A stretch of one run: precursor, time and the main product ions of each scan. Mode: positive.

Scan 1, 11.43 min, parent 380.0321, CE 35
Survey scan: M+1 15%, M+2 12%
(311.950 100)

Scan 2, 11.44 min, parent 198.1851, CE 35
(79.107 24),(83.088 86),(91.091 8),(93.072 47)
(97.114 100),(105.062 7),(106.051 7),(114.148 25)
(121.017 44),(123.111 3),(139.019 13),(142.170 16)
(156.162 7),(163.108 19),(180.042 67),(181.117 15)
(188.926 10)

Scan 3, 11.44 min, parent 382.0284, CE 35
(313.888 100)

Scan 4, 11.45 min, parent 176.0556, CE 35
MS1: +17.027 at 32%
(130.044 18),(158.067 100)

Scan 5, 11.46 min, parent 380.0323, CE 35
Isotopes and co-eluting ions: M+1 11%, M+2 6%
(311.936 100)

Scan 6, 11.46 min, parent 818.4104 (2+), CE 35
(455.015 6),(571.427 6),(665.846 10),(679.958 63)
(687.746 7),(722.655 12),(736.538 76),(744.237 11)
(777.991 61),(786.549 100),(800.976 15),(994.542 8)
(995.467 6),(1065.420 18),(1164.566 50),(1165.562 17)
(1221.451 18),(1358.553 6)

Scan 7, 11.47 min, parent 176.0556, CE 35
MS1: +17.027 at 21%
(130.045 21),(158.001 100)

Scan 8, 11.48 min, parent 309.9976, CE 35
(114.119 4),(175.060 4),(176.992 5),(180.062 4)
(202.107 9),(204.013 16),(208.114 5),(209.143 5)
(244.038 27),(245.053 4),(246.074 55),(247.121 7)
(260.154 4),(268.003 40),(274.070 4),(281.985 100)
(292.082 4),(293.260 6)

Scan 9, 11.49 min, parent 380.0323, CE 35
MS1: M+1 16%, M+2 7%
(311.965 100)

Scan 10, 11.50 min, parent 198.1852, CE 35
(85.103 5),(95.116 39),(97.111 100),(99.999 36)
(107.099 60),(121.120 66),(123.089 8),(124.070 10)
(124.964 16),(126.109 8),(128.142 28),(139.072 9)
(152.189 6),(154.117 14),(163.062 21),(170.168 6)
(180.106 72),(181.137 14)

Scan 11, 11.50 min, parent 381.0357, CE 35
(312.021 36),(313.001 100)

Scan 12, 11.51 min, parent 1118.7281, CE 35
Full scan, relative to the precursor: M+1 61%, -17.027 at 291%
(433.104 100),(1100.533 12)

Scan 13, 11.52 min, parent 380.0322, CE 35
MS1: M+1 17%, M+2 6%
(311.938 100)

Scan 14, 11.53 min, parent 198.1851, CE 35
(83.094 100),(93.103 30),(97.122 100),(99.111 5)
(100.122 30),(104.961 10),(106.080 11),(107.045 62)
(111.147 33),(121.134 55),(124.160 11),(125.119 30)
(135.147 14),(142.174 14),(154.193 20),(163.182 16)
(180.153 78),(180.978 25)

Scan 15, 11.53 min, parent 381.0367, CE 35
(311.920 31),(312.942 100)

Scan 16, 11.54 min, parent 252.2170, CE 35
(129.088 7),(136.040 4),(148.979 3),(151.152 26)
(167.216 5),(189.143 4),(197.197 11),(200.097 9)
(206.078 14),(207.193 100),(208.231 8),(211.051 12)
(228.832 4),(231.909 9),(234.202 27),(235.206 8)
(237.201 6),(243.775 6)

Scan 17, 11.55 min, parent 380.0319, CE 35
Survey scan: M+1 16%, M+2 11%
(311.924 100)

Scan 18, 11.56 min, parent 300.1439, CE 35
(121.055 37),(138.086 100),(282.105 9)

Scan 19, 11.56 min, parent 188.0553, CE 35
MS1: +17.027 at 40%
(169.995 100)

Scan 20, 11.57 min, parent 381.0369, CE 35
(311.981 30),(312.995 100)

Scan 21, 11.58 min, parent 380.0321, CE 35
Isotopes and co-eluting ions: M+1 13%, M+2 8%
(311.928 100)

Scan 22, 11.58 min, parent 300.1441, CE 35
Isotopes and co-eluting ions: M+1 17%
(121.107 38),(138.111 100),(282.129 10)

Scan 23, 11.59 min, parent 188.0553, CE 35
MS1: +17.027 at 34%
(170.088 100)

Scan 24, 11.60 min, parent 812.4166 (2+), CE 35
(667.131 13),(680.586 35),(681.401 39),(723.090 5)
(724.028 12),(728.755 5),(737.038 61),(737.928 100)
(789.546 27),(794.405 7),(795.122 9),(803.102 5)
(1066.518 5),(1165.574 13),(1166.539 11),(1167.480 10)
(1222.613 5),(1223.571 5)

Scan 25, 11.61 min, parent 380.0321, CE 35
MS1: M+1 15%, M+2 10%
(311.910 100)

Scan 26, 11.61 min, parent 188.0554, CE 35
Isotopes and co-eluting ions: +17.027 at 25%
(170.024 100)

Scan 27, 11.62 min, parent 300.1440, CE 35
(138.185 100),(282.170 10)

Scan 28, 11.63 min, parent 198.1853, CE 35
(74.079 4),(81.067 69),(83.116 100),(85.122 8)
(99.123 4),(104.997 8),(106.147 9),(107.122 48)
(128.157 34),(135.131 11),(138.122 15),(139.101 7)
(152.158 12),(153.110 4),(154.149 11),(169.937 3)
(180.106 68),(181.159 16)

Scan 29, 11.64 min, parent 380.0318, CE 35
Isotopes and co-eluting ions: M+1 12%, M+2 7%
(311.928 100)

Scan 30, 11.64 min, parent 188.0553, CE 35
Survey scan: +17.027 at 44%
(170.088 100)

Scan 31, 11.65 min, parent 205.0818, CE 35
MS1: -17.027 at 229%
(139.065 4),(149.033 3),(159.013 5),(160.098 3)
(163.105 8),(164.143 9),(169.163 6),(177.046 12)
(181.926 5),(187.010 100),(188.071 28)

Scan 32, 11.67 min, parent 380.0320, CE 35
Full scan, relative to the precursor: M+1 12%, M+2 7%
(311.943 100)

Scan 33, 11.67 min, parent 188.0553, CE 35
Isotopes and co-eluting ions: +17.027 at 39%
(170.009 100)

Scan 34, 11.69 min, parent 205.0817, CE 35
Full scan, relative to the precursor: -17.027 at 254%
(102.102 34),(149.069 4),(163.075 5),(164.074 4)
(169.114 3),(177.048 9),(187.030 100),(188.079 44)

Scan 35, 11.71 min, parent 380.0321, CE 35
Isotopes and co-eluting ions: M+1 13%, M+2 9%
(311.909 100)

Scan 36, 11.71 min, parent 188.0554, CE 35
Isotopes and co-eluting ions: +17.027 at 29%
(170.058 100)

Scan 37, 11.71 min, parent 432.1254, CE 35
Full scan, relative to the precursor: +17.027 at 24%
(135.143 3),(170.159 17),(188.037 100),(245.127 31)
(270.292 10),(288.083 3),(300.099 5),(342.064 4)
(343.132 4),(360.154 6),(372.287 8),(387.126 4)
(387.782 5),(396.274 8),(414.203 24),(414.979 5)

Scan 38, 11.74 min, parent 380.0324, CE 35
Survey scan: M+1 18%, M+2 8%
(311.905 100)

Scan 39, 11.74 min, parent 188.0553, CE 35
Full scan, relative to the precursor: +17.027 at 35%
(170.063 100)

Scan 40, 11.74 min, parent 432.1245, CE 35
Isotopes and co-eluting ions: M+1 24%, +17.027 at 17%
(170.064 25),(182.226 5),(188.160 100),(245.060 17)
(269.048 4),(300.294 11),(311.705 4),(353.114 5)
(354.679 7),(358.200 5),(361.170 12),(388.345 7)
(396.154 6),(397.302 4),(414.011 20),(415.034 22)
(418.381 11),(423.206 8)

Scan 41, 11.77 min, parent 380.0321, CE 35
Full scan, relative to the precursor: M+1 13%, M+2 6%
(311.887 100)

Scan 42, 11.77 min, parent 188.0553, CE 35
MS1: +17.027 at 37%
(170.019 100)

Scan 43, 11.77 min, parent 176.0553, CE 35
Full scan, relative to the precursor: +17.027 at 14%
(130.091 24),(157.976 100)

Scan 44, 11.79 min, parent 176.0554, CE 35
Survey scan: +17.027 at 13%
(130.053 24),(157.956 100)

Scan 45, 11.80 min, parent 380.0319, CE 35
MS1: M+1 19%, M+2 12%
(311.924 100)

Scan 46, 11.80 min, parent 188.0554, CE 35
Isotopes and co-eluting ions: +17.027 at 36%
(170.068 100)

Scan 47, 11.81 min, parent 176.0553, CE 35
(130.067 24),(157.942 100)

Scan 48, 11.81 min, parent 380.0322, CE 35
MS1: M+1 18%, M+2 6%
(311.968 100)

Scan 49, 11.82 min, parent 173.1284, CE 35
(79.111 5),(99.036 5),(111.064 5),(113.115 11)
(117.085 11),(128.077 8),(131.153 35),(132.097 49)
(137.127 7),(141.099 9),(143.030 36),(145.028 69)
(149.974 8),(153.107 10),(155.071 100),(156.117 16)
(158.130 7),(163.840 33)

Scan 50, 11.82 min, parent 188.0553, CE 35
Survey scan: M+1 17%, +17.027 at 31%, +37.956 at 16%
(170.032 100)

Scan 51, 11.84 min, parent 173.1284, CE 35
(99.089 9),(100.085 4),(113.149 5),(129.031 7)
(132.085 97),(141.027 12),(143.158 33),(144.963 69)
(149.937 27),(153.100 8),(155.186 100),(156.074 26)
(157.074 4),(162.139 6),(173.128 5)

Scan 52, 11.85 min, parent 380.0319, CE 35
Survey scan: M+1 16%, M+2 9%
(311.924 100)

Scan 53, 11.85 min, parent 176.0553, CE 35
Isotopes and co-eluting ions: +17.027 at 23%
(130.104 27),(157.960 100)

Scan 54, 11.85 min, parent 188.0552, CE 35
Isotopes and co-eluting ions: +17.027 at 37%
(170.023 100)

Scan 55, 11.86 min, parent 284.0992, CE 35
(152.089 100)

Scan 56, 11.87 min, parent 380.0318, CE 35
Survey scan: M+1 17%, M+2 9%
(311.915 100)

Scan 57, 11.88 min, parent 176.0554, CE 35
(130.126 39),(158.031 100)

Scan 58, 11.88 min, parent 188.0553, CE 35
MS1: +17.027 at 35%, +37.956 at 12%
(170.070 100)

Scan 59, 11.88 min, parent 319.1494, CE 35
(121.922 19),(146.821 18),(151.008 16),(157.037 33)
(188.185 85),(205.878 15),(217.131 49),(233.019 17)
(234.008 15),(253.309 34),(259.054 23),(270.174 15)
(273.108 100),(274.781 33),(283.233 18),(301.061 76)
(301.961 26),(310.053 15)

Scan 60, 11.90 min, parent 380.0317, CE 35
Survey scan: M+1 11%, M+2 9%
(311.921 100)

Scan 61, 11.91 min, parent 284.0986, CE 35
(152.055 100)

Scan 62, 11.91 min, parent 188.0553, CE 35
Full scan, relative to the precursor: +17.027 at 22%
(170.039 100)

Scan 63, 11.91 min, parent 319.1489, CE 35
(156.042 19),(156.937 28),(188.146 28),(203.234 13)
(213.082 8),(217.135 22),(228.998 13),(231.043 11)
(243.986 14),(247.294 8),(259.054 11),(270.199 13)
(272.334 11),(273.172 34),(275.058 26),(287.191 15)
(301.205 100),(302.145 9)

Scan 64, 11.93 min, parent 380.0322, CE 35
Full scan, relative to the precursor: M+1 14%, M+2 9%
(311.953 100)

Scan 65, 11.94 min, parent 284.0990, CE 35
(152.045 100)

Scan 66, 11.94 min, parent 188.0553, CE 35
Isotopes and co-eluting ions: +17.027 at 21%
(170.074 100)

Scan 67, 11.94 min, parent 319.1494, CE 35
(139.141 23),(147.118 13),(156.157 42),(157.031 14)
(188.096 50),(191.040 22),(198.253 30),(230.200 12)
(235.039 14),(259.272 25),(262.978 13),(273.226 25)
(277.251 12),(283.144 17),(291.030 20),(301.137 100)
(302.157 36),(310.727 37)

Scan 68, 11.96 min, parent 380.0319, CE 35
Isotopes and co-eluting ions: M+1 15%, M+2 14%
(311.983 100)

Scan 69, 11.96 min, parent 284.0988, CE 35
(152.079 100)

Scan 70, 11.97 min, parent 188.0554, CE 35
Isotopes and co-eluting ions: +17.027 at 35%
(170.024 100)

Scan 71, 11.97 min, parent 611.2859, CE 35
(195.015 15),(196.053 9),(197.182 7),(236.215 7)
(237.244 6),(366.236 10),(367.316 12),(368.343 6)
(370.249 6),(397.187 36),(398.239 66),(399.218 93)
(437.134 10),(438.242 13),(448.332 25),(449.241 67)
(450.224 100),(579.302 38)

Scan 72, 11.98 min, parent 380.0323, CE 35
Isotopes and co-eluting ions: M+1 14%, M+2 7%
(311.946 100)

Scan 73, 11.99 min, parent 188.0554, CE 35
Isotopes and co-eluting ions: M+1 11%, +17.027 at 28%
(170.074 100)

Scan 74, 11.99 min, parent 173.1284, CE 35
(94.953 4),(99.092 8),(100.126 3),(101.106 4)
(113.062 5),(114.884 3),(117.025 25),(127.170 10)
(130.106 16),(131.049 23),(132.041 100),(141.170 5)
(142.918 6),(146.110 3),(152.184 26),(155.063 91)
(156.163 22)

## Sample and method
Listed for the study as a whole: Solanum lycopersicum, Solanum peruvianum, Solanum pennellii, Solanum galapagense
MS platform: LTQ-FT (Thermo Fisher Scientific)
This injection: organism: Solanum peruvianum; cultivar: LA0372; tissue: fruit
Study: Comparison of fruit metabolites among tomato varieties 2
